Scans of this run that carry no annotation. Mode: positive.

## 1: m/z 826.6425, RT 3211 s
	184.0594: 13
	382.2148: 15
	396.3849: 28
	440.2260: 8
	457.3303: 22
	464.5131: 25
	471.1638: 21
	490.5341: 50
	566.3287: 53
	638.3910: 38
	641.6304: 13
	664.9237: 28
	685.7827: 15
	703.4807: 24
	767.7882: 100
	794.7260: 28

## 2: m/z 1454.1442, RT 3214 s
	718.6005: 83
	719.6112: 100
	720.6066: 24
	732.6177: 9
	733.6313: 11
	734.6125: 52
	735.5879: 66
	736.5917: 16
	748.5671: 10
	749.5953: 15
	750.7260: 4
	902.7042: 4
	917.6730: 6
	918.6119: 10
	919.6738: 5
	1394.0748: 6
	1395.1368: 4

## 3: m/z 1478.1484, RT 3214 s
	692.6952: 5
	693.6385: 4
	718.6035: 63
	719.6223: 29
	720.6587: 6
	732.6486: 9
	733.7189: 6
	734.6462: 100
	735.6146: 63
	736.5519: 10
	742.6302: 61
	743.6013: 65
	744.6270: 96
	745.6403: 3
	746.6675: 3
	748.6216: 16
	749.6198: 8
	756.6130: 7
	757.6863: 10
	758.6226: 31
	759.5922: 23
	760.7029: 30
	772.5908: 5
	773.6803: 6
	774.6493: 5
	784.6707: 4
	785.6858: 5
	917.6567: 14
	918.7379: 6
	926.7227: 4
	927.7823: 4
	942.6848: 3
	943.6864: 5
	1118.2321: 4
	1418.2046: 11
	1419.1814: 8

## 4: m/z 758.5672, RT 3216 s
	184.1240: 100
	634.6157: 13
	698.6031: 8
	699.5834: 12
	740.0150: 3

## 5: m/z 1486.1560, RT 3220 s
	717.9126: 3
	718.6337: 84
	719.6298: 4
	732.6210: 15
	742.6720: 7
	743.6138: 4
	744.6371: 9
	767.9840: 5
	768.6367: 100
	769.7189: 4
	782.6635: 16
	794.6469: 3
	901.7091: 8
	951.6410: 7
	1427.2560: 4

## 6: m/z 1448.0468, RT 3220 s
	361.2708: 9
	364.2268: 16
	583.5534: 10
	706.1174: 3
	706.7576: 8
	718.6063: 8
	724.5657: 100
	730.7172: 4
	742.6646: 6
	744.6863: 3
	946.7922: 16

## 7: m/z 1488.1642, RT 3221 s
	718.6425: 75
	719.6134: 84
	720.7437: 17
	732.6240: 12
	733.6409: 15
	742.6124: 4
	743.6389: 6
	744.6538: 25
	745.7014: 12
	758.6694: 5
	768.6395: 82
	769.6158: 100
	770.6157: 24
	782.6282: 11
	783.6532: 17
	784.7222: 5
	901.7400: 7
	902.6675: 5
	951.6830: 7
	952.7151: 10
	1428.2128: 10
	1429.1646: 5

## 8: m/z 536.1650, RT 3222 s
	147.0655: 5
	149.0448: 61
	167.0553: 11
	221.0843: 14
	223.0636: 12
	225.0427: 4
	239.0950: 5
	281.0510: 87
	299.0615: 100
	326.9657: 7
	341.0177: 11
	344.9765: 24
	359.0284: 16
	415.0367: 50

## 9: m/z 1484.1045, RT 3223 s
	716.5935: 20
	717.5749: 7
	718.6119: 40
	719.6407: 17
	730.5504: 6
	733.7979: 3
	742.6680: 46
	743.6742: 28
	744.5727: 5
	756.6539: 6
	759.5312: 3
	760.6169: 100
	761.5984: 94
	766.6477: 18
	767.5408: 17
	768.6847: 44
	769.6086: 35
	781.7270: 5
	782.5822: 8
	794.6283: 3
	925.6221: 6
	926.8209: 4
	949.7424: 4
	950.6696: 4
	1125.3575: 4
	1425.3101: 4

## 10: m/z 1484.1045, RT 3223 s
	716.6719: 17
	718.0568: 4
	718.7074: 20
	730.8213: 3
	735.6644: 4
	740.7138: 5
	742.6735: 29
	756.6839: 7
	760.6179: 100
	761.2654: 3
	766.6815: 12
	768.6232: 24
	782.7975: 5
	794.7209: 4
	795.5392: 4
	827.8739: 3
	1425.2091: 5

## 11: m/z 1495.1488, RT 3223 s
	734.6490: 94
	735.6328: 34
	748.6222: 15
	749.6414: 6
	760.6502: 100
	761.6379: 36
	774.6616: 15
	775.7458: 6
	917.6685: 5
	943.7015: 5
	1435.2177: 4
	1436.1823: 3

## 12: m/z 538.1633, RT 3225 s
	281.0461: 7
	282.0346: 4
	283.0545: 11
	505.1316: 35
	520.2381: 5
	521.1536: 100

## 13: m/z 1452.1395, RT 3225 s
	692.6144: 11
	718.5551: 100
	732.6218: 12
	734.6130: 61
	748.7339: 11
	760.7069: 8
	901.7562: 3
	917.6970: 11
	1393.1560: 5

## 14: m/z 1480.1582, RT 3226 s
	718.6403: 92
	719.6367: 100
	720.6020: 26
	732.6317: 9
	733.6506: 11
	734.6379: 21
	735.6060: 19
	736.6039: 6
	744.6188: 28
	745.6277: 40
	746.7142: 9
	748.6682: 5
	749.7071: 5
	758.6993: 3
	759.8226: 6
	760.6310: 56
	761.6212: 70
	762.6220: 17
	774.6381: 10
	775.6489: 15
	776.6049: 4
	902.7832: 3
	943.7260: 7
	944.6941: 11
	945.8136: 4
	1420.1509: 10
	1421.1586: 7

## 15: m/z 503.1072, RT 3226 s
	147.0656: 8
	149.0448: 100
	167.0552: 21
	221.0842: 21
	239.0941: 8
	281.0508: 59
	299.0613: 69
	326.9649: 14
	341.0179: 12
	344.9764: 41
	359.0281: 18
	415.0360: 39

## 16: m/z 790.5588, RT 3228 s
	146.9816: 42
	181.9080: 4
	184.0730: 100
	204.2386: 3
	217.9389: 4
	242.7626: 4
	252.0291: 3
	345.8510: 5
	430.3950: 4
	447.0569: 3
	585.5238: 13
	605.5521: 6
	607.5049: 42
	703.1057: 4
	731.4976: 60
	763.8748: 3
	785.4394: 4

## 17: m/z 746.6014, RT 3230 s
	184.0982: 100
	481.3892: 4
	605.6688: 17
	623.6526: 17
	703.5770: 15

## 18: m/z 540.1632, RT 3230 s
	147.0654: 6
	149.0448: 82
	150.0436: 17
	151.0415: 62
	167.0553: 16
	169.0517: 12
	221.0843: 9
	222.0852: 5
	223.0793: 14
	225.0585: 9
	227.0393: 7
	241.0909: 7
	281.0510: 25
	282.0521: 22
	283.0480: 85
	284.0486: 27
	285.0457: 29
	299.0612: 27
	300.0620: 23
	301.0589: 100
	302.0598: 33
	303.0562: 45
	328.9627: 7
	330.9595: 8
	343.0153: 7
	345.0100: 6
	345.9745: 6
	346.9735: 29
	347.9740: 18
	348.9719: 29
	361.0253: 12
	362.0268: 6
	363.0252: 9
	417.0341: 9
	418.0342: 8
	419.0321: 27

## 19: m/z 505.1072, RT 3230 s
	147.0657: 6
	149.0448: 100
	150.0436: 12
	151.0415: 26
	167.0553: 14
	169.0519: 8
	221.0841: 16
	222.0838: 3
	223.0819: 9
	239.0941: 7
	281.0510: 28
	282.0515: 13
	283.0481: 32
	299.0616: 31
	300.0629: 15
	301.0591: 40
	328.9643: 8
	343.0166: 12
	344.9763: 13
	345.9767: 9
	346.9734: 42
	359.0260: 5
	360.0266: 4
	361.0267: 16
	415.0361: 5
	416.0370: 4
	417.0336: 40

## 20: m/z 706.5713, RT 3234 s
	184.0384: 22
	266.2426: 100
	269.3323: 9
	420.7251: 4
	583.4099: 21

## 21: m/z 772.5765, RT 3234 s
	184.0687: 100
	383.2066: 6
	444.3333: 9
	479.3564: 16
	631.5278: 30
	713.5721: 14
	729.5626: 23

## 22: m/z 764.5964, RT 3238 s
	124.9998: 3
	184.0732: 100
	185.0768: 42
	186.0775: 45
	187.0811: 10

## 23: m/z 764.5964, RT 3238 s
	184.0080: 100
	185.0826: 31
	186.0890: 52
	187.1388: 14
	667.6189: 8
	705.4059: 49
	706.2427: 6

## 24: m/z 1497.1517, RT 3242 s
	478.2364: 8
	734.6282: 28
	735.7596: 100
	736.6055: 15
	749.0511: 6
	749.6580: 26
	750.8269: 19
	760.6653: 71
	761.6224: 78
	762.6489: 52
	763.5889: 43
	774.7911: 11
	775.7648: 36
	776.8564: 15
	885.9017: 12
	946.4766: 7
	968.9646: 9
	1174.9098: 3
	1357.4873: 4

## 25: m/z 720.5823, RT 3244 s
	184.0158: 100
	185.0874: 21
	186.1584: 12

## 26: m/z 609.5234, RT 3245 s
	130.9757: 14
	135.0451: 40
	137.0141: 13
	147.1441: 22
	161.0391: 16
	199.1977: 21
	217.0710: 19
	225.1109: 35
	227.2763: 18
	239.2780: 25
	241.1520: 14
	243.1726: 17
	267.1460: 20
	273.2754: 19
	279.3469: 67
	280.9100: 14
	283.1864: 45
	285.3125: 25
	287.3265: 32
	303.3610: 31
	305.3472: 58
	311.3755: 13
	323.2719: 35
	341.3336: 18
	363.4220: 16
	367.4354: 25
	409.4332: 13
	427.7021: 14
	451.5156: 27
	517.6246: 100
	519.7707: 16
	535.5005: 91
	539.4586: 20
	567.5862: 19
	573.4266: 14
	591.6905: 91

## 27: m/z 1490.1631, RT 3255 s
	718.6896: 9
	719.6404: 13
	720.6834: 4
	730.6021: 100
	744.6508: 51
	745.7172: 47
	746.7305: 7
	758.7266: 9
	759.7250: 8
	760.6257: 96
	761.6271: 4
	770.7173: 11
	771.7053: 12
	772.7665: 4
	774.1829: 4
	774.7944: 7
	784.6986: 3
	902.7512: 4
	913.7078: 9
	943.5894: 11
	1430.2349: 6
	1431.3207: 9

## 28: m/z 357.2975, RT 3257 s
	115.0390: 100
	129.0200: 5
	184.0701: 17
	222.2221: 5
	228.2004: 5
	284.2134: 5
	287.0031: 8
	296.8898: 4
	307.7309: 5
	327.0514: 5
	357.2993: 9

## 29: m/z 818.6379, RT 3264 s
	184.0922: 81
	309.3340: 8
	677.6469: 19
	758.6018: 4
	759.6802: 100

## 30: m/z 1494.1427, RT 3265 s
	706.5908: 7
	707.6017: 9
	732.6064: 6
	733.5984: 6
	734.5995: 89
	748.7438: 13
	760.6123: 100
	761.6619: 9
	774.6085: 17
	786.6710: 4
	787.6204: 7
	917.7279: 5
	943.6591: 5
	1435.1390: 5

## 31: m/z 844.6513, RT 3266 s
	184.0358: 93
	378.1417: 11
	403.2656: 5
	405.1468: 11
	464.4734: 43
	492.4482: 21
	497.3094: 8
	505.3352: 20
	510.4565: 17
	554.4897: 13
	562.6114: 13
	605.8701: 19
	659.7345: 13
	665.0223: 5
	703.4628: 10
	762.6129: 16
	784.7070: 24
	785.5691: 100
	787.5671: 11
	826.8843: 58
	844.6599: 22

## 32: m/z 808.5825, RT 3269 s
	146.9818: 100
	184.0732: 18
	265.2525: 4
	467.2534: 6
	603.5347: 41
	625.5167: 80
	749.5094: 21
	808.5826: 8

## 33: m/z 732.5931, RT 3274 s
	184.1371: 20
	307.3795: 10
	586.5505: 15
	587.6093: 41
	608.6069: 73
	609.7114: 100
	715.6754: 6

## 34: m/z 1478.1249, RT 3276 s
	692.6751: 14
	716.6108: 4
	717.8516: 5
	718.6488: 96
	732.6053: 11
	734.6927: 6
	744.6394: 8
	760.6296: 100
	761.6141: 4
	771.7032: 4
	774.7544: 11
	786.6740: 16
	800.6133: 4
	943.7673: 10
	1419.2534: 6

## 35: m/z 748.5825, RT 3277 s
	184.0397: 38
	464.2805: 8
	589.4982: 4
	625.5554: 100
	685.4559: 3
	689.3051: 13

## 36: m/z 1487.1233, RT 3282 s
	146.9922: 5
	163.0979: 5
	184.0731: 100
	185.0765: 6
	212.8962: 4
	238.1817: 6
	261.7052: 5
	308.0658: 14
	403.7037: 5
	412.1994: 5
	555.0436: 5
	603.6068: 5
	626.9916: 5
	676.2063: 5
	687.4681: 5
	994.9241: 7
	1036.8719: 6
	1056.2679: 5
	1220.3634: 6
	1268.5370: 12
	1282.7643: 6
	1297.2358: 10
	1446.1410: 6

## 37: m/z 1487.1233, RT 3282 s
	628.6265: 4
	692.6371: 5
	695.5411: 7
	706.7316: 4
	714.0237: 14
	716.6897: 21
	717.9009: 9
	718.6442: 92
	719.7130: 50
	720.6998: 6
	730.6715: 5
	742.7539: 59
	744.8484: 6
	756.7345: 3
	758.5633: 14
	759.6105: 8
	768.6583: 100
	769.6276: 43
	771.7973: 6
	783.6931: 5
	795.6101: 8
	796.6685: 9
	853.6825: 5
	884.6405: 8
	901.6307: 18
	928.7743: 4
	952.0195: 9
	952.7314: 5
	1422.2316: 22
	1479.0254: 9

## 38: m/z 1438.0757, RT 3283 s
	145.1537: 5
	184.0731: 100
	241.7888: 4
	252.9867: 5
	261.7852: 4
	316.1061: 4
	385.1255: 4
	403.6550: 4
	442.7266: 5
	577.5184: 18
	578.5199: 22
	579.5215: 14
	892.2247: 4
	957.7770: 4
	1035.2112: 5
	1038.7310: 5
	1262.9478: 7
	1268.6553: 5
	1297.2850: 12
	1324.7708: 6
	1403.4729: 7

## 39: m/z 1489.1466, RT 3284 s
	308.0947: 20
	718.8146: 20
	742.5222: 11
	744.6895: 100
	745.7336: 5
	770.8976: 5
	784.6967: 21
	785.6307: 15
	786.7055: 29
	853.6583: 13
	884.6946: 26
	885.7650: 41
	886.8063: 31
	910.6406: 11
	911.9741: 41
	927.6648: 4
	969.7560: 15
	993.9075: 6
	1051.5540: 7
	1429.1694: 37

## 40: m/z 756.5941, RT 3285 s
	184.0592: 47
	305.2910: 7
	457.1257: 6
	474.3582: 15
	490.7811: 18
	564.3586: 4
	573.6037: 7
	580.3590: 7
	591.1904: 13
	611.5173: 8
	631.5406: 16
	632.5961: 41
	633.6179: 100
	658.4529: 14
	696.6707: 19
	697.5336: 61
	698.7260: 13
	713.4778: 57

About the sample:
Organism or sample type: Homo sapiens
Acquired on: LTQ Orbitrap Velos
Study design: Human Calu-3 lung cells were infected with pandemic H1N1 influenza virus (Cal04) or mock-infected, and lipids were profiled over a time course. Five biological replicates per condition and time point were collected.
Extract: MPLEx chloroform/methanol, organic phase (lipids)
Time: 12 h
Treatment: pandemic H1N1 influenza virus (Cal04)
Material: cultured lung cells, lipid extract
Strain: Calu-3
Method: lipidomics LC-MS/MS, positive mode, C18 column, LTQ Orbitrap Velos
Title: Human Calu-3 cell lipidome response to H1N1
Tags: omics, lipidomics, H7N9
